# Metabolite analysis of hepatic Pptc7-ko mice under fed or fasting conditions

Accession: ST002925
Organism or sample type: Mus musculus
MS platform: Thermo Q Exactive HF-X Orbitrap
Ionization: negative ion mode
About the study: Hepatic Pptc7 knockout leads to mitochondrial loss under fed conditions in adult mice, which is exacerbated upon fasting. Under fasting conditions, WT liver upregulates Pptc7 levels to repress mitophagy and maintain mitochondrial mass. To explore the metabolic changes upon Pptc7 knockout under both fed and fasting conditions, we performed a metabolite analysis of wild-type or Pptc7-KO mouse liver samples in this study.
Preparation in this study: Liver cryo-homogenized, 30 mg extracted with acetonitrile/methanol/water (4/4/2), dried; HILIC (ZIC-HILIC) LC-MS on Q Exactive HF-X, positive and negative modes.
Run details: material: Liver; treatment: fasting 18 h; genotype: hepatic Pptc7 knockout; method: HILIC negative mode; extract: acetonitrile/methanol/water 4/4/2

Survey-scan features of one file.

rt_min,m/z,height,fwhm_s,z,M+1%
0.46,336.184,1.7e6,2,-,-
0.46,149.009,1.6e6,3,-,-
0.46,116.024,1.6e6,6,-,-
0.46,241.056,1.5e6,3,-,-
0.46,224.027,1.5e6,4,-,-
0.46,217.878,1.5e6,5,-,-
0.46,473.306,1.1e6,2,-,-
0.46,225.062,8.0e5,3,-,-
0.47,632.493,6.0e6,2,-,-
0.47,403.264,5.4e6,2,-,-
0.47,495.277,4.1e6,3,1,23
0.47,428.247,3.9e6,2,-,-
0.47,162.981,3.6e6,31,-,-
0.47,453.252,3.6e6,3,-,-
0.47,466.285,3.5e6,3,-,-
0.47,402.232,3.5e6,2,-,-
0.47,305.939,3.3e6,3,-,-
0.47,549.321,3.2e6,2,-,-
0.47,135.970,2.8e6,11,-,-
0.47,446.258,2.6e6,3,-,-
0.47,506.291,1.7e6,3,-,-
0.47,144.048,1.6e6,4,-,-
0.47,176.020,1.6e6,4,-,-
0.47,117.928,1.2e6,10,-,-
0.47,241.144,1.1e6,3,-,-
0.47,315.075,9.4e5,4,-,-
0.47,93.000,9.2e5,2,-,-
0.47,462.253,9.2e5,5,-,-
0.47,422.221,7.7e5,3,-,-
0.48,497.294,6.0e6,3,1,28
0.48,281.142,3.0e6,3,-,-
0.48,247.170,2.7e6,2,-,-
0.48,284.009,2.5e6,3,-,-
0.48,630.483,2.3e6,5,-,-
0.48,337.186,2.1e6,3,-,-
0.48,460.237,1.8e6,2,-,-
0.48,653.406,1.7e6,2,-,-
0.48,253.089,1.5e6,2,-,-
0.48,287.994,1.1e6,2,-,-
0.48,291.199,9.9e5,2,-,-
0.48,373.044,9.3e5,2,-,-
0.48,114.933,6.7e5,29,-,-
0.49,283.110,5.9e6,2,-,-
0.49,489.277,5.1e6,2,-,-
0.49,361.187,5.0e6,2,-,-
0.49,243.977,4.7e6,4,-,-
0.49,358.212,4.3e6,2,-,-
0.49,289.178,2.8e6,2,-,-
0.49,339.125,2.5e6,2,-,-
0.49,420.249,2.3e6,2,-,-
0.49,220.083,2.2e6,2,-,-
0.49,240.058,2.0e6,4,-,-
0.49,181.053,1.7e6,3,-,-
0.49,412.825,1.5e6,3,-,-
0.49,511.273,1.4e6,6,-,-
0.49,632.772,1.1e6,2,-,-
0.49,223.134,9.8e5,2,-,-
0.49,299.026,9.6e5,3,-,-
0.49,128.034,9.3e5,31,-,-
0.50,173.957,4.8e6,5,-,-
0.50,268.014,4.8e6,3,-,-
0.50,289.642,4.7e6,3,-,-
0.50,293.953,4.0e6,3,-,-
0.50,367.285,3.5e6,2,-,-
0.50,425.221,3.5e6,3,-,-
0.50,290.278,3.4e6,3,-,-
0.50,174.954,3.2e6,5,-,-
0.50,204.088,2.5e6,2,-,-
0.50,166.978,2.4e6,4,-,-
0.50,430.835,2.2e6,2,1,32
0.50,167.037,1.7e6,4,-,-
0.50,204.981,1.2e6,4,-,-
0.50,316.924,1.2e6,30,-,-
0.50,237.080,9.6e5,4,-,-
0.50,121.028,6.5e5,31,-,-
0.50,383.220,6.0e6,2,-,-
0.50,413.197,5.0e6,2,-,-
0.50,276.070,4.3e6,2,-,-
0.50,339.254,3.7e6,3,-,-
0.50,128.071,3.5e6,3,-,-
0.50,79.956,2.7e6,3,-,-
0.50,513.288,2.4e6,6,-,-
0.50,116.933,1.2e6,32,-,-
0.51,195.138,5.2e6,3,-,-
0.51,129.055,2.8e6,3,-,-
0.51,203.001,9.9e5,3,-,-
0.52,269.249,5.4e6,3,-,-
0.52,654.486,5.1e6,2,-,-
0.52,449.173,4.5e6,2,-,-
0.52,228.000,4.0e6,4,-,-
0.52,414.268,3.7e6,2,-,-
0.52,297.279,2.1e6,3,-,-
0.53,669.437,6.2e6,2,-,-
0.53,395.291,5.8e6,3,-,-
0.53,241.217,4.8e6,2,-,-
0.53,398.200,4.7e6,2,-,-
0.53,315.196,4.6e6,3,-,-
0.53,629.455,4.5e6,2,-,-
0.53,317.212,4.1e6,2,-,-
0.53,274.275,3.3e6,3,-,-
